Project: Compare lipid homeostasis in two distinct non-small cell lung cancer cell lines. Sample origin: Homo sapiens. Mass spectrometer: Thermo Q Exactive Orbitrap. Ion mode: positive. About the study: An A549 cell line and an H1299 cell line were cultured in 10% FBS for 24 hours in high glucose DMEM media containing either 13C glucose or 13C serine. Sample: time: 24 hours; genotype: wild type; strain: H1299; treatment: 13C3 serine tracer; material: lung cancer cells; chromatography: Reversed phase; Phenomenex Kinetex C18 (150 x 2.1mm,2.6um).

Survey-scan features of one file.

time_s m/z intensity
492 688.5000 1.4e6
492 693.4552 9.1e5
492 536.3714 2.7e5
492 601.4398 1.8e5
492 351.1720 2.0e5
493 508.3765 6.1e5
493 346.2166 5.3e5
493 255.2320 2.7e5
494 300.2897 4.2e5
494 289.2737 2.2e5
494 430.3892 8.9e5
495 425.2662 2.0e5
496 271.2057 1.1e6
496 401.2663 3.5e5
496 379.2842 3.4e5
496 579.4267 1.8e5
496 598.3870 3.5e5
496 428.3735 2.9e5
497 523.3608 5.9e5
497 518.4055 5.3e5
497 496.4210 4.8e5
497 546.3535 4.4e5
497 483.3682 4.3e5
497 353.3415 2.2e5
499 464.3138 3.1e5
499 557.4135 1.7e5
500 358.2775 2.9e5
500 678.4710 2.8e5
501 305.2475 4.1e5
503 556.3399 5.0e5
503 335.2216 5.3e5
504 482.3241 2.5e5
504 452.3945 4.5e5
504 311.1642 1.9e5
504 608.3927 1.6e5
505 659.2874 1.3e6
505 684.3965 4.8e5
505 622.4080 3.1e5
505 695.3585 2.6e5
505 327.2269 2.1e5
505 675.2613 2.1e5
506 399.3257 4.7e5
506 381.3151 1.7e5
506 439.3182 3.0e5
507 278.2455 6.4e5
508 427.3893 9.8e5
510 550.3867 3.1e5
511 580.3608 2.2e5
511 369.2402 1.9e5
511 315.2528 4.4e5
512 415.3206 3.1e5
512 408.3682 2.8e5
512 604.3117 2.9e5
512 642.5150 2.1e5
512 391.3416 2.1e5
513 562.3270 2.3e5
513 704.4861 2.0e5
513 263.2369 1.8e5
513 326.3053 1.9e5
514 295.2632 2.3e5
515 417.3364 1.2e6
515 457.3288 7.7e5
515 435.3467 2.2e5
515 371.3252 1.6e5
515 354.3366 4.1e5
516 376.3184 1.6e5
516 336.3260 2.6e5
518 484.3308 1.0e6
518 504.3061 5.5e5
519 434.3344 3.8e5
519 598.4888 2.2e5
519 506.3128 2.1e5
519 445.1200 3.5e5
519 422.2899 2.1e5
521 347.3156 2.6e5
522 392.1914 2.0e5
522 364.3420 1.7e5
522 285.2212 6.3e5
522 369.2402 6.0e5
522 680.4499 5.8e5
522 348.3109 4.6e5
522 257.2475 3.1e5
525 550.3869 1.5e6
525 436.3549 5.3e5
525 572.3687 2.5e5
525 518.3689 2.2e5
525 554.4626 2.6e5
526 469.3288 7.0e5
526 429.3363 6.2e5
526 304.2610 3.4e5
526 447.3468 2.3e5
526 485.3027 1.6e5
528 383.3307 1.7e5
528 357.2998 1.2e6
528 379.2818 1.1e6
528 355.2842 6.8e5
528 339.2893 6.8e5
528 265.2526 4.0e5
529 395.2767 2.3e5
529 349.2373 1.2e6
530 543.4184 1.1e6
530 371.2197 2.3e5
530 508.3399 2.1e5
530 565.4002 1.7e5
530 600.4025 1.7e5
531 335.2579 3.3e5
531 303.2893 3.0e5
532 534.1950 4.8e5
532 320.1704 4.7e5
532 510.4366 2.7e5
534 678.4713 5.0e5
534 426.3064 3.6e5
534 321.2275 1.9e5
535 295.2633 2.9e5
535 263.2370 1.6e5
536 501.3713 9.3e5
536 523.3529 1.9e5
537 706.4657 2.1e5
537 372.3188 1.2e6
537 558.3555 2.8e5
537 660.5049 1.8e5
538 343.1692 1.7e5
538 421.3224 1.7e5
539 339.2894 1.4e6
539 265.2527 8.4e5
539 374.3263 5.3e5
539 353.3050 3.0e5
539 395.2558 3.0e5
539 394.3008 2.1e5
540 466.4103 3.0e5
543 508.3774 6.7e5
543 503.3357 2.0e5
545 681.4957 2.0e5
546 623.3598 2.2e5
546 542.4138 4.3e5
546 538.3884 3.3e5
546 657.2359 1.9e5
547 510.3926 5.4e5
548 659.4823 2.8e5
550 716.5322 4.8e5
550 721.4875 2.9e5
552 523.3543 1.5e6
552 545.3361 4.1e5
552 637.4694 3.5e5
552 672.5060 3.3e5
552 500.3664 1.8e5
555 615.4569 3.1e5
557 635.4982 1.9e5
558 607.4993 3.4e5
558 629.4811 1.7e5
559 593.4441 3.1e5
559 551.3937 2.4e5
563 571.4312 2.7e5
567 549.4181 2.6e5
571 527.4050 1.7e5
580 552.4042 4.3e5
582 657.2371 4.9e5
584 568.1937 3.5e5
589 578.4200 2.5e5
596 699.2454 2.1e5
597 927.4602 1.2e6
597 1153.7219 9.3e5
597 905.4788 8.7e5
597 916.4693 5.2e5
597 1175.7036 4.4e5
597 949.4416 2.5e5
597 1356.8012 2.0e5
597 935.4432 1.9e5
598 938.4508 4.9e5
598 700.5720 1.5e5
610 823.6597 1.2e6
612 536.4086 2.7e5
617 538.4243 2.4e5
618 516.3436 1.9e5
631 748.5505 2.0e5
643 642.2116 6.0e5
645 815.4838 1.5e5
647 571.3972 8.5e5
648 566.4419 3.0e5
653 606.4489 7.8e5
653 766.5439 3.0e5
653 744.5618 7.3e5
654 749.5432 2.9e5
654 829.4832 1.9e5
655 547.4714 4.7e5
656 770.9200 1.4e6
656 781.9105 9.1e5
656 761.9147 4.7e5
656 792.9015 4.1e5
656 605.3760 2.2e5
656 657.2340 1.6e6
656 759.9298 5.9e5
656 614.3812 5.9e5
656 1227.7566 4.2e5
657 523.2989 1.2e6
657 1065.7038 1.1e6
657 647.5112 6.0e5
657 1540.8340 3.1e5
657 1518.8516 2.0e5
657 533.3551 1.9e5
658 669.8977 1.2e6
658 689.8933 9.7e5
658 680.8878 5.7e5
658 1136.7131 2.2e5
658 524.3496 1.6e5
658 697.8767 1.6e5
658 700.8844 9.9e5
658 697.6571 6.7e5
658 1047.6933 4.2e5
658 722.5320 3.9e5
659 711.8753 4.7e5
659 884.5433 1.3e6
659 867.5166 7.0e5
660 854.5385 3.1e5
660 748.5483 2.0e5
663 744.5617 1.1e6
663 638.3366 5.5e5
663 682.5609 3.0e5
663 1135.7097 3.0e5
664 579.3492 1.1e6
664 844.6143 7.4e5
664 588.3546 6.8e5
664 700.5717 6.8e5
664 766.5437 4.1e5
664 520.5085 3.8e5
664 1197.6849 3.6e5
664 643.2919 1.8e5
664 599.3455 6.2e5
664 538.5190 2.2e5
664 632.4645 2.1e5
665 610.3364 1.8e5
665 612.1627 1.6e5
665 650.4752 2.6e5
666 889.4992 1.2e6
666 911.4812 2.5e5
666 849.5067 6.3e5
669 800.5337 5.4e5
669 817.5606 2.5e5
669 822.5157 1.2e6
669 844.4976 2.8e5
671 597.4879 1.8e5
673 673.5283 1.2e6
673 695.5102 1.8e5
675 747.4950 6.1e5
675 769.4995 2.4e5
676 769.4771 1.8e5
678 934.6412 6.0e5
678 812.5439 2.0e5
678 805.4840 1.7e5
679 523.4721 4.8e5
679 729.5438 5.9e5
679 712.5172 5.3e5
679 817.4994 3.0e5
679 795.5174 1.8e5
680 734.4992 1.6e6
680 676.4912 4.3e5
680 756.4811 3.8e5
680 539.4973 1.7e5
680 1018.6294 4.8e5
680 573.4876 2.6e5
681 566.4545 6.6e5
681 996.6476 3.2e5
681 522.3918 2.1e5
683 798.5631 4.7e5
685 661.5280 7.0e5
685 824.5804 2.6e5
686 719.5698 2.8e5
686 772.5575 2.9e5
687 777.5096 2.2e5
688 592.4700 4.8e5
688 523.4719 3.1e5
689 821.5330 1.4e6
689 809.5177 1.3e6
689 826.5443 6.6e5
689 865.4966 4.2e5
689 853.4814 5.5e5
690 774.5643 4.0e5
692 561.4873 1.5e5
693 716.2289 8.3e5
693 611.5030 1.6e5
694 765.5120 8.5e5
695 1044.6443 5.9e5
695 702.5063 5.1e5
695 1022.6625 4.3e5
695 775.4543 3.3e5
696 803.5219 1.0e6
696 759.4880 4.1e5
697 856.5749 1.0e6
697 735.4997 7.2e5
697 634.4800 2.8e5
697 834.5936 9.7e5
697 750.5638 6.4e5
697 734.4963 4.1e5
699 879.4963 8.8e5
699 743.4827 6.4e5
699 873.4884 3.0e5
699 738.5273 2.7e5
699 721.5008 2.5e5
699 636.4956 2.1e5
701 687.5428 4.3e5
701 767.5950 2.6e5
702 786.5721 1.4e6
702 791.5273 6.2e5
702 785.5065 3.5e5
703 717.5535 9.0e5
703 905.5152 5.8e5
703 900.5589 4.7e5
703 883.5337 4.2e5
703 692.9185 2.9e5
703 647.4217 2.7e5
703 623.5027 1.2e6
703 1406.8129 1.9e5
704 665.4322 2.1e5
705 903.4963 6.6e5
705 1032.6437 3.3e5
705 686.1814 3.2e5
705 722.5322 1.9e5
705 608.4642 1.2e6
705 897.4888 2.8e5
705 1010.6620 2.4e5
705 765.5278 1.9e5
706 760.5115 4.2e5
707 771.5147 4.1e5
707 749.5327 2.5e5
707 1206.7523 1.1e6
707 594.8739 4.3e5
707 762.5181 3.9e5
707 603.8792 3.7e5
707 551.5583 2.6e5
707 713.6108 1.7e5
708 769.4983 6.3e5
708 875.6637 4.4e5
708 747.5164 3.9e5
708 731.6216 3.6e5
708 698.4013 3.3e5
708 566.4174 2.1e5
708 1184.7704 1.4e6
708 687.4101 8.3e5
708 764.5429 4.4e5
708 890.6556 2.5e5
708 802.5200 2.3e5
708 690.5057 2.0e5
708 1181.7516 1.9e5
708 614.8699 1.7e5
708 1166.7596 1.6e5
709 801.5517 1.2e6
709 804.6103 5.8e5
709 1395.7968 4.8e5
709 512.1968 3.8e5
709 772.5449 2.4e5
709 709.3921 2.0e5
709 678.4048 1.9e5
709 882.5905 5.7e5
709 798.5623 1.8e5
710 626.2145 2.5e5
710 1373.8156 1.8e5
710 689.3959 1.6e5
710 860.6085 9.2e5
710 764.5249 6.5e5
710 761.5149 6.4e5
710 811.5213 5.1e5
711 776.5791 1.1e6
711 787.5213 6.3e5
711 931.5306 5.3e5
711 845.5122 3.1e5
711 805.6138 3.0e5
711 823.5313 2.9e5
711 809.5164 2.7e5
711 656.4616 2.6e5
711 662.5114 2.2e5
711 872.6578 2.1e5
711 872.5269 1.8e5
711 826.5937 1.6e5
711 563.5027 1.6e6
711 850.5455 1.6e6
711 926.5743 7.5e5
711 909.5483 6.0e5
711 800.5794 2.5e5
712 845.5902 6.7e5
712 786.5191 2.0e5
712 882.5696 1.3e6
712 567.5279 3.1e5
713 1249.7385 5.6e5
713 844.6139 5.5e5
713 764.5694 3.6e5
713 533.3553 2.2e5
713 580.4693 1.6e5
713 605.3763 1.3e6
713 862.6249 8.2e5
713 1227.7569 7.7e5
713 923.5042 5.5e5
713 879.5786 3.1e5
713 1251.7459 2.9e5
713 762.5633 2.5e5
713 616.8691 2.3e5
714 1792.0721 2.9e5
714 524.3502 2.6e5
714 785.5168 2.1e5
714 1770.0876 1.9e5
714 615.8864 4.9e5
